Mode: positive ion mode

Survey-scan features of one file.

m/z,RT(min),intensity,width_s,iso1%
1146.434,5.18,4.2e1,3,-
736.307,5.18,7.7e1,3,-
589.272,5.18,5.9e1,4,45
250.987,5.18,5.1e1,3,-
128.954,5.18,4.7e1,52,-
765.328,5.18,4.4e1,4,-
737.322,5.18,3.9e1,4,-
734.296,5.19,5.7e1,8,-
601.277,5.19,3.9e1,4,-
735.303,5.20,5.2e1,4,-
339.073,5.25,9.0e1,4,-
651.265,5.25,5.5e1,5,-
182.962,5.25,5.4e1,8,-
593.090,5.25,4.6e1,3,-
487.130,5.26,1.2e2,3,-
488.136,5.26,7.1e1,2,-
475.121,5.26,4.4e1,4,-
179.071,5.26,3.9e1,5,-
393.119,5.28,5.8e1,3,-
427.055,5.29,1.3e2,3,-
141.962,5.29,7.9e1,6,-
700.274,5.29,7.8e1,4,-
283.014,5.29,6.9e1,3,-
114.962,5.29,4.5e1,19,-
839.343,5.29,1.8e2,3,-
823.340,5.29,9.8e1,4,59
186.976,5.29,9.2e1,4,-
579.178,5.29,3.9e1,15,-
665.289,5.30,7.5e1,3,43
701.287,5.30,4.1e1,3,-
185.116,5.30,3.9e1,3,-
147.934,5.32,6.2e1,12,-
734.295,5.32,5.4e1,8,-
202.128,5.32,4.1e1,10,-
130.969,5.34,4.3e1,33,-
502.182,5.35,5.8e1,3,-
207.065,5.37,8.3e1,4,-
592.179,5.37,6.0e1,6,-
159.067,5.38,1.0e2,3,-
736.318,5.39,1.2e2,6,51
544.271,5.39,4.4e1,6,-
477.639,5.39,4.3e1,4,58
692.319,5.40,6.4e1,5,-
114.960,5.41,4.8e1,6,-
142.991,5.42,4.9e1,18,-
147.936,5.45,6.8e1,5,-
207.142,5.45,9.4e1,4,-
225.151,5.47,5.8e1,4,-
432.111,5.48,5.0e1,3,-
114.958,5.48,4.0e1,6,-
433.115,5.48,4.0e1,6,-
125.966,5.51,6.7e1,51,-
193.049,5.52,1.2e2,2,-
736.283,5.52,8.3e1,5,51
390.606,5.52,5.8e1,4,-
390.111,5.52,4.7e1,4,-
531.256,5.53,1.4e2,4,-
389.604,5.53,1.1e2,4,-
209.156,5.53,6.4e1,3,-
770.273,5.53,4.1e1,5,-
693.283,5.54,6.7e1,3,-
692.288,5.55,1.4e2,4,-
128.951,5.57,4.1e1,6,-
633.261,5.58,8.3e1,3,-
139.988,5.58,6.7e1,5,-
177.056,5.59,4.8e1,12,-
117.962,5.60,1.9e2,362,11
736.303,5.61,4.1e1,4,-
140.997,5.62,8.2e1,5,-
139.990,5.62,7.1e1,57,-
731.374,5.62,4.0e1,4,-
304.057,5.63,4.6e1,4,-
601.272,5.64,1.7e2,4,44
229.143,5.65,6.2e1,4,-
186.979,5.66,8.6e1,5,-
481.229,5.66,4.7e1,5,-
637.295,5.67,8.7e1,3,-
373.045,5.67,4.7e1,4,-
633.260,5.67,1.5e2,5,43
526.222,5.67,1.2e2,3,-
621.295,5.67,8.1e1,4,51
482.230,5.67,6.6e1,4,-
619.280,5.67,5.2e1,4,-
587.284,5.67,5.1e1,4,28
635.276,5.67,4.4e1,4,-
659.208,5.67,3.9e1,2,58
697.273,5.68,1.0e2,4,53
695.113,5.68,4.4e1,3,-
615.173,5.69,1.1e2,3,-
140.994,5.69,8.6e1,4,-
443.051,5.69,6.5e1,3,-
351.108,5.69,5.6e1,2,-
142.991,5.69,4.5e1,10,-
515.134,5.69,4.0e1,4,-
207.067,5.70,1.2e2,5,13
209.154,5.70,8.5e1,4,-
154.968,5.70,8.0e1,117,-
592.187,5.70,5.8e1,3,-
809.334,5.72,1.5e2,4,47
141.960,5.73,8.4e1,33,-
777.327,5.73,4.2e1,2,-
140.956,5.77,9.6e1,8,-
147.934,5.77,7.4e1,20,-
457.213,5.78,1.2e2,4,-
631.283,5.78,8.4e1,4,-
191.144,5.78,1.6e2,3,-
439.201,5.78,1.6e2,4,41
513.129,5.78,1.2e2,2,-
421.187,5.78,7.2e1,4,-
171.152,5.79,8.1e1,4,-
515.133,5.79,6.3e1,3,-
551.145,5.79,5.2e1,4,-
171.150,5.80,6.8e1,4,-
192.052,5.82,1.8e2,3,-
161.099,5.84,8.3e1,3,-
515.147,5.84,6.4e1,2,-
517.145,5.84,4.2e1,3,-
114.959,5.84,4.3e1,11,-
459.225,5.85,9.5e1,3,-
679.263,5.85,8.4e1,4,-
211.171,5.85,4.9e1,3,-
585.280,5.86,1.2e2,4,-
586.275,5.86,5.6e1,4,-
756.295,5.87,1.1e2,7,-
844.219,5.87,8.5e1,4,-
767.767,5.87,6.0e1,3,-
824.233,5.87,3.9e1,3,-
740.125,5.88,1.9e2,4,-
737.714,5.88,1.6e2,4,-
1525.547,5.88,1.6e2,4,-
792.234,5.88,1.5e2,4,56
828.215,5.88,1.3e2,7,52
738.606,5.88,1.2e2,4,-
864.196,5.88,1.1e2,5,53
740.985,5.88,9.9e1,3,-
1469.604,5.88,9.8e1,3,86
722.292,5.88,9.7e1,7,48
718.271,5.88,8.9e1,5,-
719.274,5.88,8.5e1,3,-
1477.634,5.88,7.2e1,3,75
769.767,5.88,7.1e1,3,62
760.770,5.88,6.9e1,4,138
877.236,5.88,6.9e1,5,-
835.230,5.88,6.3e1,4,-
777.305,5.88,5.6e1,5,75
1130.909,5.88,5.6e1,3,-
825.226,5.88,5.5e1,3,-
882.206,5.88,4.8e1,4,-
880.211,5.88,4.5e1,4,-
1520.563,5.88,4.2e1,3,-
770.287,5.89,1.6e2,5,-
762.764,5.89,1.6e2,2,-
785.302,5.89,1.4e2,5,40
395.108,5.89,1.2e2,4,-
862.194,5.89,1.2e2,5,-
1499.583,5.89,1.0e2,3,98
831.229,5.89,9.3e1,5,80
771.272,5.89,9.0e1,3,50
861.198,5.89,8.8e1,5,-
1501.084,5.89,8.5e1,3,100
842.219,5.89,8.1e1,6,-
1524.554,5.89,8.0e1,3,-
826.222,5.89,8.0e1,7,72
716.264,5.89,7.8e1,5,50
858.197,5.89,7.6e1,4,48
791.235,5.89,7.2e1,3,62
393.111,5.89,7.2e1,5,62
849.239,5.89,7.0e1,3,64
663.268,5.89,6.5e1,13,55
601.258,5.89,5.4e1,4,-
761.770,5.89,5.3e1,4,-
542.249,5.89,4.8e1,5,-
816.250,5.89,4.8e1,4,-
600.267,5.89,4.7e1,5,-
598.180,5.89,4.2e1,3,-
724.308,5.89,4.2e1,5,-
732.284,5.89,1.9e2,5,63
838.246,5.89,1.6e2,6,47
702.270,5.89,1.3e2,5,52
742.317,5.89,1.2e2,7,43
1441.624,5.89,1.2e2,2,57
762.263,5.89,9.3e1,5,-
663.276,5.89,6.6e1,9,55
755.288,5.89,6.1e1,6,-
757.292,5.89,5.2e1,8,-
632.275,5.89,4.7e1,7,-
1117.430,5.89,4.6e1,4,-
394.607,5.89,4.2e1,5,-
700.256,5.89,4.1e1,8,-
1485.587,5.89,3.9e1,3,-
631.280,5.90,1.1e2,6,51
750.766,5.90,7.9e1,3,-
1496.584,5.90,4.6e1,4,-
704.285,5.91,1.9e2,5,-
381.608,5.91,1.2e2,4,34
748.267,5.91,1.0e2,3,51
728.292,5.91,7.7e1,5,-
745.271,5.91,4.7e1,3,-
500.241,5.92,1.3e2,5,-
720.280,5.92,9.5e1,7,57
